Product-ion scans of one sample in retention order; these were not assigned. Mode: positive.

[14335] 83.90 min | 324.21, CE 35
m/z (Th),Abund
268.14,100.0

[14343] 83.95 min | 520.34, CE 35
m/z (Th),Abund
184.09,32.7
502.43,100.0

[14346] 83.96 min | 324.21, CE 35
m/z (Th),Abund
268.15,100.0

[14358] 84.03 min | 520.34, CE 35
m/z (Th),Abund
183.95,33.2
502.36,100.0

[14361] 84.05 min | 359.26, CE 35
m/z (Th),Abund
247.22,6.3
251.27,14.6
265.13,12.4
323.27,8.9
341.13,100.0

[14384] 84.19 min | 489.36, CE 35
m/z (Th),Abund
197.08,15.5
201.04,16.3
209.18,42.3
235.17,24.4
255.42,12.7
267.21,13.1
297.34,44.4
301.92,22.9
310.85,13.9
329.30,14.9
350.95,12.2
357.17,24.1
359.19,34.1
374.97,17.4
415.05,36.4
424.20,18.9
426.46,13.5
431.16,32.6
440.44,13.5
445.44,25.9
470.35,12.0
471.33,100.0

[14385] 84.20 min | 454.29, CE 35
m/z (Th),Abund
136.86,4.6
223.17,6.3
261.29,4.5
296.76,7.7
312.66,7.3
313.62,6.1
314.41,30.4
325.38,8.9
337.15,4.7
381.38,7.5
395.39,5.6
397.15,7.6
409.35,5.4
419.18,6.2
437.18,100.0
437.90,7.0

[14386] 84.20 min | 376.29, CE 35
m/z (Th),Abund
122.99,11.1
136.98,9.4
152.29,9.0
153.85,8.1
170.86,14.9
260.18,10.2
264.18,14.9
272.17,26.9
288.48,21.0
301.89,9.4
303.19,10.4
309.17,22.3
327.29,20.8
330.41,23.5
331.85,8.4
338.53,9.7
341.30,85.5
345.02,26.1
358.15,100.0
359.17,64.9
366.90,16.7
367.95,18.4

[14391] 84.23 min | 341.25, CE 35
m/z (Th),Abund
135.01,4.2
247.21,7.1
323.23,100.0

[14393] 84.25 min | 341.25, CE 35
m/z (Th),Abund
307.34,6.5
325.23,100.0

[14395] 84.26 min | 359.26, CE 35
m/z (Th),Abund
211.21,4.8
247.15,7.1
251.30,21.0
265.27,15.5
285.25,4.6
323.29,8.4
340.58,17.1
341.31,100.0

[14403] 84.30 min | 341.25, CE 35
m/z (Th),Abund
307.17,6.8
325.23,100.0

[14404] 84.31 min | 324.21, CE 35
m/z (Th),Abund
268.15,100.0

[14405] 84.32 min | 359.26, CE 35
m/z (Th),Abund
251.27,16.8
265.30,6.8
323.28,5.6
341.19,100.0

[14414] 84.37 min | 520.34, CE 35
m/z (Th),Abund
183.94,34.1
502.35,100.0

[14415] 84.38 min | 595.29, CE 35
m/z (Th),Abund
236.99,6.1
248.90,9.4
271.10,9.0
275.16,8.5
301.08,10.1
317.38,9.9
319.13,8.0
335.31,100.0
361.20,7.3
373.17,6.4
392.25,7.9
400.98,8.0
477.68,10.5
521.32,9.6
535.01,8.6
535.67,5.8
549.25,7.3
551.18,9.2
558.89,7.5
559.69,11.4
577.22,77.8
582.93,8.6

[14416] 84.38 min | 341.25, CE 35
m/z (Th),Abund
307.28,6.9
325.23,100.0

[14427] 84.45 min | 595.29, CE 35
m/z (Th),Abund
287.12,5.4
299.38,6.7
309.27,8.5
312.87,6.4
335.31,100.0
347.44,8.1
351.32,6.5
353.36,5.4
373.07,6.1
438.43,5.9
447.43,7.4
461.48,9.5
474.75,6.1
487.46,7.0
526.30,5.4
533.34,6.1
549.23,14.9
553.72,6.0
559.11,12.4
564.89,5.6
569.67,5.9
577.22,73.6

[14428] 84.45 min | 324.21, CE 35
m/z (Th),Abund
268.12,100.0

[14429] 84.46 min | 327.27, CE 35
m/z (Th),Abund
213.09,4.7
214.10,4.9
227.99,7.5
249.25,4.0
250.19,7.5
282.35,7.6
292.29,5.6
310.20,100.0
311.16,5.5

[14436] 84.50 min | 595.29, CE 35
m/z (Th),Abund
243.21,7.4
333.39,5.5
335.36,100.0
368.16,7.6
426.46,6.0
441.17,4.7
449.50,5.5
477.34,4.0
535.45,11.4
536.78,4.9
540.92,4.9
550.55,5.0
551.59,4.2
559.34,26.9
563.56,4.2
575.17,4.2
576.21,6.3
577.28,48.7
578.37,6.3

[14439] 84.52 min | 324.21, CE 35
m/z (Th),Abund
268.16,100.0

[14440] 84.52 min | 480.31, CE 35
m/z (Th),Abund
339.29,100.0
462.24,4.2

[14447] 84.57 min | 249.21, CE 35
m/z (Th),Abund
100.89,6.7
114.86,34.4
116.97,12.5
172.96,100.0
174.95,10.4
193.08,4.2
221.07,4.4
230.98,15.2

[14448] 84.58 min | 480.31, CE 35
m/z (Th),Abund
339.39,100.0
462.31,7.9

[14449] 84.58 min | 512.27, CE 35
m/z (Th),Abund
186.11,11.7
194.30,13.5
282.33,9.5
305.20,8.3
328.35,12.1
330.13,11.7
339.39,15.6
344.56,10.5
391.46,12.6
408.42,13.0
413.29,12.9
427.73,9.1
429.20,12.3
438.35,19.3
452.51,8.8
462.82,11.5
470.25,21.1
475.77,21.7
476.50,51.8
481.42,21.8
485.22,8.7
494.62,100.0

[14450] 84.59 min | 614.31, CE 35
m/z (Th),Abund
224.92,12.4
309.25,17.2
325.21,24.8
359.19,24.3
380.81,18.8
400.36,30.0
403.09,26.3
426.47,19.6
446.96,17.5
461.46,13.6
521.70,12.6
534.65,32.7
555.24,23.4
568.02,65.4
572.20,100.0
573.30,23.6
575.99,16.2
578.70,36.9
583.32,13.6
595.25,48.7
596.03,44.1
597.20,81.7

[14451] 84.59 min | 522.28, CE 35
m/z (Th),Abund
183.98,6.3
337.27,100.0
503.56,13.9
504.36,23.1

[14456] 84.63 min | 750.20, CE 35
m/z (Th),Abund
253.01,18.2
399.45,26.2
405.53,20.6
410.05,18.4
413.12,26.7
439.17,21.4
441.36,16.7
463.14,15.5
465.64,30.2
499.53,16.0
523.15,20.2
545.83,19.0
559.90,18.6
588.15,17.1
619.25,19.7
628.93,15.6
647.28,39.0
652.41,25.7
675.24,19.8
729.12,22.7
731.43,52.0
732.23,100.0

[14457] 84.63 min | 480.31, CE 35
m/z (Th),Abund
339.33,100.0
462.26,10.1

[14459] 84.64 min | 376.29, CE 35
m/z (Th),Abund
121.22,11.2
126.87,11.2
137.03,11.8
152.29,12.9
170.02,10.0
195.27,12.7
227.06,29.6
262.01,22.1
277.12,13.0
278.46,15.8
281.10,9.5
299.24,12.6
300.07,9.1
312.89,12.1
320.56,11.4
327.35,24.4
330.62,11.2
332.51,17.7
334.99,17.8
341.18,77.6
358.00,62.6
359.09,100.0

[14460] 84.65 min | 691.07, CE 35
m/z (Th),Abund
283.02,39.1
332.18,40.6
344.28,64.2
373.52,74.2
390.96,40.9
395.50,39.5
423.60,67.6
464.04,65.2
475.25,87.7
481.34,71.8
541.34,53.4
581.70,69.5
589.14,38.5
590.30,65.1
591.30,100.0
600.50,65.8
637.47,76.8
644.46,69.9
653.25,53.4
654.45,53.7
672.77,88.2
673.83,57.6

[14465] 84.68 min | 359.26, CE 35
m/z (Th),Abund
121.07,5.7
135.01,4.7
225.06,4.8
247.29,4.1
251.15,23.6
265.18,13.3
271.07,9.1
323.26,5.9
341.13,100.0

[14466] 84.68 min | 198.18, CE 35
m/z (Th),Abund
66.89,18.5
68.87,51.7
71.83,22.2
78.87,23.5
80.93,55.5
82.95,98.3
85.94,19.8
93.00,48.4
94.99,61.9
96.96,100.0
99.92,36.7
106.87,58.1
109.05,18.3
110.94,40.8
113.98,30.6
120.93,58.6
124.98,21.4
128.07,39.0
155.99,19.4
163.07,16.8
169.91,19.9
180.07,38.4

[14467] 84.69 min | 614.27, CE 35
m/z (Th),Abund
206.99,24.0
237.17,16.5
266.11,15.9
289.19,46.9
373.11,15.5
467.30,30.0
484.44,19.2
491.30,21.7
492.37,21.4
514.06,16.3
515.21,24.6
550.40,16.1
551.26,22.6
555.10,24.2
565.18,15.9
572.32,100.0
573.29,60.8
578.02,15.8
579.35,18.2
595.46,64.2
596.25,66.7
597.20,47.7

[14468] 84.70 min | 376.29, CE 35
m/z (Th),Abund
137.10,10.2
223.09,10.0
244.07,10.9
249.27,9.3
261.14,8.2
277.01,10.2
284.78,10.5
285.54,20.5
294.27,12.7
305.94,10.9
309.01,11.4
312.78,11.0
327.40,15.9
330.10,11.0
332.52,15.3
333.25,16.2
340.54,43.2
341.24,100.0
348.13,9.1
354.97,17.4
358.12,50.3
358.97,61.4

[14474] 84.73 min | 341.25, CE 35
m/z (Th),Abund
307.25,5.7
325.20,100.0

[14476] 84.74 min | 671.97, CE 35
m/z (Th),Abund
272.23,13.6
329.16,13.8
397.45,15.2
463.34,20.3
467.14,13.8
471.23,14.2
477.23,21.9
485.39,19.1
515.27,20.3
527.35,19.7
534.97,11.1
537.32,29.7
557.37,21.3
599.18,13.1
608.60,33.3
611.26,15.0
623.87,11.8
625.52,38.5
653.41,100.0
654.26,13.4
655.52,11.3
663.41,16.7

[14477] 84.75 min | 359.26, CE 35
m/z (Th),Abund
173.13,4.5
251.27,13.0
265.20,10.4
323.25,5.2
341.28,100.0

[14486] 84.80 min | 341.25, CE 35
m/z (Th),Abund
307.31,9.7
324.61,8.0
325.23,100.0

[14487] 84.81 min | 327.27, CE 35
m/z (Th),Abund
250.26,4.0
282.30,6.5
292.22,4.4
310.20,100.0
311.08,4.2

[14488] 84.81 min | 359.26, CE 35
m/z (Th),Abund
135.03,4.0
247.18,4.4
251.23,13.0
265.13,11.2
323.10,6.2
341.23,100.0

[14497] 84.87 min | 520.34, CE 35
m/z (Th),Abund
184.09,36.4
271.08,9.1
272.15,5.4
379.28,39.9
502.40,100.0

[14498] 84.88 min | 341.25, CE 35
m/z (Th),Abund
307.27,7.5
325.18,100.0

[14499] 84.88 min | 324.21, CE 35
m/z (Th),Abund
268.14,100.0

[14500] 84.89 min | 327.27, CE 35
m/z (Th),Abund
250.18,7.3
282.18,10.7
292.25,4.9
310.18,100.0

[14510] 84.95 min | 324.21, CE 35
m/z (Th),Abund
268.14,100.0

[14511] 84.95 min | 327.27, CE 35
m/z (Th),Abund
213.07,5.7
214.21,4.8
227.80,5.4
250.14,6.6
282.27,8.8
310.21,100.0
311.15,4.9

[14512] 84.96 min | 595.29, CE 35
m/z (Th),Abund
243.34,13.9
249.30,11.6
271.39,13.6
286.97,15.6
301.00,12.7
303.22,11.1
321.26,23.5
322.24,11.6
335.20,93.9
407.20,41.8
409.10,15.1
449.19,17.4
463.32,17.2
503.45,21.4
537.36,31.8
546.24,16.4
549.42,14.2
551.15,35.6
559.37,21.5
565.68,19.9
568.51,11.9
577.09,100.0

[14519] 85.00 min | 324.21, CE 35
m/z (Th),Abund
268.15,100.0

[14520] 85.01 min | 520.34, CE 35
m/z (Th),Abund
184.11,43.9
272.08,15.3
379.32,17.3
431.16,4.3
502.39,100.0

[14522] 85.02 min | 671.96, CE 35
m/z (Th),Abund
249.41,56.2
264.92,62.8
371.35,48.2
373.33,50.0
390.21,42.3
422.32,46.8
425.04,52.1
426.89,50.8
453.37,51.4
500.86,64.9
517.64,51.4
541.34,64.7
576.02,72.7
581.18,50.1
583.00,100.0
623.42,70.6
630.75,56.7
636.29,88.4
639.60,49.5
644.32,59.0
653.24,76.0
654.39,50.1

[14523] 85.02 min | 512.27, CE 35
m/z (Th),Abund
184.90,17.3
268.20,18.3
283.52,16.9
310.35,15.5
319.04,18.0
327.25,29.8
348.41,13.8
376.24,19.2
417.48,18.4
421.49,12.4
427.63,12.9
449.58,28.6
452.26,17.5
455.38,14.3
456.25,10.9
463.35,18.3
466.36,16.4
471.29,17.6
481.85,12.4
493.03,31.9
494.42,100.0
495.31,39.1

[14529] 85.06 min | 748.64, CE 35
m/z (Th),Abund
267.09,36.4
299.14,27.9
307.17,62.7
336.51,32.1
362.08,22.2
406.05,23.4
432.25,30.5
432.90,31.9
460.36,52.2
469.06,31.2
488.21,48.6
494.71,31.3
526.90,24.8
585.59,26.4
649.59,43.4
666.80,34.3
688.56,37.3
694.78,67.5
706.81,28.6
730.46,100.0
731.65,96.4
740.30,26.7

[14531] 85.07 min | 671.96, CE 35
m/z (Th),Abund
227.26,8.5
251.46,14.9
270.98,8.2
292.79,9.6
337.50,10.4
353.40,8.1
363.39,8.4
397.95,9.6
435.39,8.0
451.35,13.1
464.98,11.1
491.24,14.5
513.12,8.3
527.75,10.3
539.49,8.5
558.94,15.1
573.22,9.2
597.50,15.5
635.47,9.9
636.21,14.2
653.62,100.0
654.67,12.7

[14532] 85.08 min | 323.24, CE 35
m/z (Th),Abund
104.97,6.9
110.87,7.6
120.92,6.8
122.99,7.0
126.85,6.3
136.86,6.7
146.86,6.3
156.99,8.8
167.06,7.2
168.93,20.7
170.84,6.6
183.13,17.3
184.80,6.2
197.03,8.1
227.02,9.9
245.29,7.9
249.25,7.2
268.08,100.0
281.14,7.2
287.20,13.3
295.23,6.9
305.22,61.5

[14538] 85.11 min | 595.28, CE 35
m/z (Th),Abund
266.11,14.1
283.04,17.0
287.18,31.4
295.13,15.7
335.36,73.2
339.33,21.3
351.40,19.1
361.19,14.6
365.31,14.6
406.29,15.9
439.04,17.5
447.42,31.0
448.84,16.2
451.47,13.6
505.37,60.1
535.44,100.0
537.41,19.2
538.48,13.9
544.34,15.7
559.43,16.7
576.50,54.9
577.36,82.9

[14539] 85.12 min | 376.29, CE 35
m/z (Th),Abund
123.04,16.2
157.06,13.1
165.77,12.7
167.98,12.5
190.45,12.8
207.28,21.5
222.32,10.9
241.34,20.2
279.93,10.5
302.14,14.8
307.49,16.8
318.45,19.7
319.22,15.0
330.13,28.9
340.15,26.2
341.24,100.0
342.27,11.4
348.12,20.2
358.64,91.3
359.29,95.4
366.91,21.9
376.28,10.4

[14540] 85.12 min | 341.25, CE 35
m/z (Th),Abund
248.26,5.8
323.32,8.1
324.27,100.0

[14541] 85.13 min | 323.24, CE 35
m/z (Th),Abund
108.89,6.8
121.10,9.1
130.94,7.8
134.92,8.8
138.84,9.3
144.96,9.3
149.03,8.3
157.05,6.3
171.04,6.5
182.94,10.0
195.12,9.9
197.19,6.2
235.14,7.2
263.24,7.6
265.02,8.3
267.29,10.1
268.25,100.0
277.05,7.0
287.22,7.0
295.26,15.4
305.24,50.3
323.21,6.7

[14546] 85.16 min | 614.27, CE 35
m/z (Th),Abund
292.26,23.7
293.27,19.1
293.92,24.2
303.25,16.3
328.79,29.7
366.62,17.4
378.84,24.1
383.42,25.8
391.61,26.9
413.34,47.0
456.23,31.2
501.44,18.5
525.64,31.8
537.54,16.8
540.59,17.7
553.41,21.1
568.34,41.6
569.63,18.5
572.35,78.1
578.56,21.3
595.58,37.7
596.45,100.0

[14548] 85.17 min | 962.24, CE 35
m/z (Th),Abund
329.13,8.5
425.56,26.6
499.04,13.2
601.75,19.5
659.64,61.0
667.23,31.8
680.99,37.7
695.49,42.7
733.41,43.8
744.69,19.4
757.56,17.8
851.41,77.4
860.74,13.1
917.65,100.0
938.52,46.6
961.85,28.1

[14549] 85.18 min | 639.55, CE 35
m/z (Th),Abund
304.94,6.6
337.20,7.8
371.62,6.9
377.31,19.6
387.08,15.8
389.28,23.2
406.75,22.5
415.67,9.8
427.22,6.6
461.45,6.0
465.41,6.1
493.35,9.1
533.50,11.2
551.41,7.2
554.91,10.4
577.31,7.3
579.41,8.0
603.33,8.5
607.65,8.5
611.56,13.8
616.68,11.5
621.37,100.0

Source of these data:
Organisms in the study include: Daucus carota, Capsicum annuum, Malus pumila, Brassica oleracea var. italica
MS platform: LTQ-FT (Thermo Fisher Scientific)
This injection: isolate: KDRI2022_SE62_KP015; tissue: fruit; organism: Fragaria x ananassa
Study: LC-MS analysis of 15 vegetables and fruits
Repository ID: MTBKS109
